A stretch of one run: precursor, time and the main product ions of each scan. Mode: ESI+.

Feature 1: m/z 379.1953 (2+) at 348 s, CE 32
strong (>30%): 56.322 72.081 74.809 81.070 84.045 84.080 86.096 97.078 109.750 110.071 184.109 288.203 293.149 300.336 452.030

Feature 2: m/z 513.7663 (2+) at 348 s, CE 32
strong (>30%): 110.071
medium (5-30%): 72.081 84.045 84.081 86.096 129.068 129.102 136.075 164.118 201.124 209.140 237.137 240.096 421.718 470.216 550.304 650.804
weak (<5%): 83.060

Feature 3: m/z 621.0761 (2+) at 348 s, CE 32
strong (>30%): 86.096 101.071 110.072 129.102 185.165 751.370 751.700
medium (5-30%): 102.055 130.050 140.071 147.077 213.159 231.099 714.062 751.042 752.028 757.048 757.374

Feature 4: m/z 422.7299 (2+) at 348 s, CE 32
strong (>30%): 352.248 406.295
medium (5-30%): 72.081 222.150 334.238
weak (<5%): 276.195 316.226

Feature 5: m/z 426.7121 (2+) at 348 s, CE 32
strong (>30%): 72.081 86.097 110.071 354.253 355.259 409.302
medium (5-30%): 63.982 68.359 84.044 84.081 129.102 145.690 150.155 229.610 302.800 336.241 337.239

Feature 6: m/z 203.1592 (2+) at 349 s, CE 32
strong (>30%): 72.081 112.112 129.139 145.118 159.114 185.149
medium (5-30%): 55.055 84.960 138.109 159.616 164.126 170.988 173.129 185.007 188.999 194.155 316.228 333.252

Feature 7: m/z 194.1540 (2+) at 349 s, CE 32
strong (>30%): 72.081 103.939 127.599 132.110 145.118 147.966 159.115 164.126 171.153 185.149 185.650
medium (5-30%): 55.055 84.960 93.070 95.086 135.045 165.978 277.229

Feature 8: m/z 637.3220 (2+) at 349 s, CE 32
strong (>30%): 110.072
medium (5-30%): 101.071 129.102 136.076 164.119 209.140 237.125 266.162 402.178 486.263 585.079 585.247 634.480 634.702 731.099 763.658
weak (<5%): 93.045 801.366

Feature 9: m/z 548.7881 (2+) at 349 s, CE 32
strong (>30%): 84.045 84.081 86.097 110.071 129.102 187.108 548.783
medium (5-30%): 87.056 101.071 102.055 133.061 136.076 156.077 185.165 215.101 540.269 540.765 784.355

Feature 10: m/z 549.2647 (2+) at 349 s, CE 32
strong (>30%): 84.045 84.081 86.097 110.072 129.102 187.108 540.270
medium (5-30%): 101.071 130.051 136.077 147.077 156.077 215.103 442.223 460.279 532.271 540.770 669.317

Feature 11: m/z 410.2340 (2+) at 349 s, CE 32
strong (>30%): 84.081 410.235
medium (5-30%): 110.072 129.102 130.087 136.076 147.113 442.269 460.282 545.303
weak (<5%): 84.045 195.085 315.194 332.193 401.226 401.728 461.281 527.285

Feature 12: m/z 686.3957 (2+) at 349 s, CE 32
strong (>30%): 129.102 686.396
medium (5-30%): 110.071 130.050 147.076 186.124 187.145 215.141 240.136 484.317 565.333 614.980 615.310 660.372 789.428 888.483 921.974 922.470

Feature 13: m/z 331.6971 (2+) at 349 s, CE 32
strong (>30%): 60.358 98.985 111.324 112.974 141.590 177.198 314.093 322.687 331.702 542.392

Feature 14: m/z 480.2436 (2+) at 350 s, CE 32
strong (>30%): 72.081 186.124 214.118 457.768 532.273 746.369
medium (5-30%): 84.081 88.039 110.071 127.087 129.102 141.103 155.117 169.097 458.270 462.257 647.303 747.376

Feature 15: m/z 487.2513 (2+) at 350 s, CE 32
strong (>30%): 72.081 186.124 214.118 760.384
medium (5-30%): 84.045 84.081 86.097 88.040 110.071 127.087 141.103 169.098 201.125 229.119 477.744 532.269 661.311 761.394

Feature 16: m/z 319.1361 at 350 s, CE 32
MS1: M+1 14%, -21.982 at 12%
strong (>30%): 319.136
medium (5-30%): 261.131

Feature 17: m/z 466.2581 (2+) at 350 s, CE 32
strong (>30%): 74.060 84.044 129.102 140.071 203.103 231.098 261.156 701.420
medium (5-30%): 72.081 84.081 86.096 102.055 168.066 185.092 215.139 243.135 360.226 459.293

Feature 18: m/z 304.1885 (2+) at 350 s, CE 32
strong (>30%): 85.028 227.128
medium (5-30%): 60.081 125.096 249.178 258.184 281.186
weak (<5%): 97.101 143.107 144.102

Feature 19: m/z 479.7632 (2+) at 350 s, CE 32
strong (>30%): 72.081 84.081 110.072 129.102 186.124 457.771 532.271 746.372
medium (5-30%): 86.097 88.039 127.087 141.103 169.098 187.107 214.117 458.266 462.260 647.304

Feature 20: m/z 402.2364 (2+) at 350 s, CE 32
strong (>30%): 110.071 402.240
medium (5-30%): 84.081 86.096 195.089 436.297 481.326 530.607 666.404
weak (<5%): 84.044 116.867 175.205 246.667 250.223

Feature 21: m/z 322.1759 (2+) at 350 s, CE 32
strong (>30%): 110.072 156.078 247.107 275.127 304.166 304.669 313.172
medium (5-30%): 100.945 208.885 218.867

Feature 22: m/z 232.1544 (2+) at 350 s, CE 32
strong (>30%): 85.029 183.911 232.155
medium (5-30%): 60.081 115.928 143.070 173.080 185.927 199.944 201.923 203.938 213.959 217.954 302.795
weak (<5%): 63.996 152.367 174.127 201.049

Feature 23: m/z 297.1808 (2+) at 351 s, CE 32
strong (>30%): 299.061
medium (5-30%): 84.081 89.059 103.039 265.019 279.170 281.051 283.030 288.175 288.678 300.062
weak (<5%): 133.086

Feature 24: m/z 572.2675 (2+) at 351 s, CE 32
strong (>30%): 84.045 84.081 86.097 110.072 129.103 147.077 186.124 201.123 750.385
medium (5-30%): 88.040 101.071 127.086 130.050 141.102 169.097 197.129 214.118 750.871

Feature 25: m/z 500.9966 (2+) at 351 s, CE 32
strong (>30%): 72.081 84.044 84.081 86.096 110.072 129.102 201.124
medium (5-30%): 88.039 101.071 141.103 158.092 185.164 564.282 568.302 568.540 590.647 590.974 591.303

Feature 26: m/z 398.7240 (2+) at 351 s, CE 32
strong (>30%): 86.097 110.072 130.065
medium (5-30%): 67.183 72.081 84.045 84.081 88.039 129.101 156.079 170.062 201.126 209.141 237.134 348.481 449.914 455.593 688.913

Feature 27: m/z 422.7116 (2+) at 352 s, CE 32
strong (>30%): 72.081 334.237 352.248 406.293
medium (5-30%): 70.065 84.045 86.096 88.039 110.072 186.124 201.125 214.119 222.149 351.235
weak (<5%): 141.102 169.097 276.197 532.271

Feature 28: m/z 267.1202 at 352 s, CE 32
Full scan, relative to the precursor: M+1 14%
strong (>30%): 267.120
weak (<5%): 107.010 120.081 183.099 223.131

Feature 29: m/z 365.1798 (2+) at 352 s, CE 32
strong (>30%): 70.065 501.207
medium (5-30%): 70.029 86.096 112.087 229.156 281.179 291.123 299.632 307.102 313.184 336.187 336.690 342.180 386.180 387.159 473.212 484.178

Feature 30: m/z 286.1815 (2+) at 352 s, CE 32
strong (>30%): 70.065 116.071 143.118
medium (5-30%): 72.081 86.096 171.112 188.068 189.072 203.102 239.150 256.177 277.177 369.261
weak (<5%): 341.265

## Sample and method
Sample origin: Homo sapiens
Instrument: Thermo Q Exactive HF-X Orbitrap
Study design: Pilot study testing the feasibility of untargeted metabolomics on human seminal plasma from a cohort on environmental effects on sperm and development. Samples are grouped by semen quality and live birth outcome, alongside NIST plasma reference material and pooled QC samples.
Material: seminal plasma
Clinical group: normal semen quality
Birth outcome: Not-live birth
This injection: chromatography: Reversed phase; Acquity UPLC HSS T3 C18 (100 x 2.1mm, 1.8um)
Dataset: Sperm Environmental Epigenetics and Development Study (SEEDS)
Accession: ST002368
